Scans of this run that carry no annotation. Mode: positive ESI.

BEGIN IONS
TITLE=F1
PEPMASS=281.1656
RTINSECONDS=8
149.0226 55
150.0259 79
151.0278 100
206.0884 9
207.0922 17
281.1649 27
END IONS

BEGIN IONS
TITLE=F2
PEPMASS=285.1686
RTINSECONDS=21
71.0362 26
73.0331 7
88.0613 23
90.0586 6
105.0854 5
142.0822 14
177.0375 68
179.0343 100
184.0931 5
201.1144 6
228.0830 7
243.1057 15
267.1105 9
267.1213 4
267.1556 4
267.1881 4
268.1422 5
END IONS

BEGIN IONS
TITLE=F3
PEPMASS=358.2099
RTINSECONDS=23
96.9215 9
112.8952 92
136.9394 7
193.9969 7
260.7621 17
260.9276 24
276.9016 100
284.8086 5
END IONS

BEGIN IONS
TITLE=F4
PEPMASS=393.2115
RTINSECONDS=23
112.8951 25
114.8927 63
136.9391 15
212.8687 4
212.9708 7
292.8769 16
294.8740 100
310.8476 4
END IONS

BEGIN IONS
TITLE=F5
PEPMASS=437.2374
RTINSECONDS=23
112.8951 30
114.8926 68
116.8872 14
136.9400 28
138.9377 15
240.9100 10
272.8248 44
278.8973 19
281.0117 16
294.8759 47
336.8776 10
338.8550 12
338.9029 13
339.0018 100
339.1127 11
354.8939 10
354.9800 62
377.0418 12
END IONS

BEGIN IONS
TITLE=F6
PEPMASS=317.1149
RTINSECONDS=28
136.9401 100
218.9438 52
234.9179 23
299.1404 4
317.1155 66
END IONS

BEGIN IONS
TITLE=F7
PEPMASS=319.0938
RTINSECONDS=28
94.9298 4
112.8949 1
136.9402 15
138.9382 23
160.9011 1
176.8756 1
218.9438 6
220.9009 2
220.9413 14
221.0331 1
234.9174 2
236.9157 8
274.9133 6
319.0984 100
END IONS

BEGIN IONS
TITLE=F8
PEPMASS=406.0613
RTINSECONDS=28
105.0699 5
106.0726 3
121.0641 4
122.0706 2
192.0626 6
222.0193 9
253.9950 6
267.1205 2
268.1293 1
269.1254 2
302.0315 2
346.0219 17
368.0512 4
371.1808 2
388.0531 9
388.1861 2
389.1866 31
406.0648 100
END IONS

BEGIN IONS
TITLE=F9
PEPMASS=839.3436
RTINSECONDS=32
425.1364 51
453.1672 100
839.3412 13
END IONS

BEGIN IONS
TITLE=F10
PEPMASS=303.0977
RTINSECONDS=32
94.9291 9
112.8950 6
121.0979 5
122.9204 4
136.9388 19
138.9390 30
147.1230 5
160.8973 5
204.9357 7
218.9473 7
220.9391 17
250.1829 7
258.9279 6
258.9441 4
268.1973 11
286.2129 5
286.2403 5
303.0985 100
END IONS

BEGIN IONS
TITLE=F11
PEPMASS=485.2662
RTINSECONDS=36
71.0620 33
133.0825 2
425.1283 3
425.1552 4
450.3320 4
450.3570 2
468.3587 2
485.2670 100
END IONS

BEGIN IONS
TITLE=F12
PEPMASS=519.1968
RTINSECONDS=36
437.1939 100
519.1976 17
END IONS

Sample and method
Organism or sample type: Homo sapiens
Neuropathy: Neuropathy
Material: plasma
Clinical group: Pre-diabetic
Method: reversed-phase LC-MS QTOF positive mode
Study: Metabolomics Workbench ST000744 - GNPS - Metabolomics of intensive weight management clinic (IWMC) weight loss
Repository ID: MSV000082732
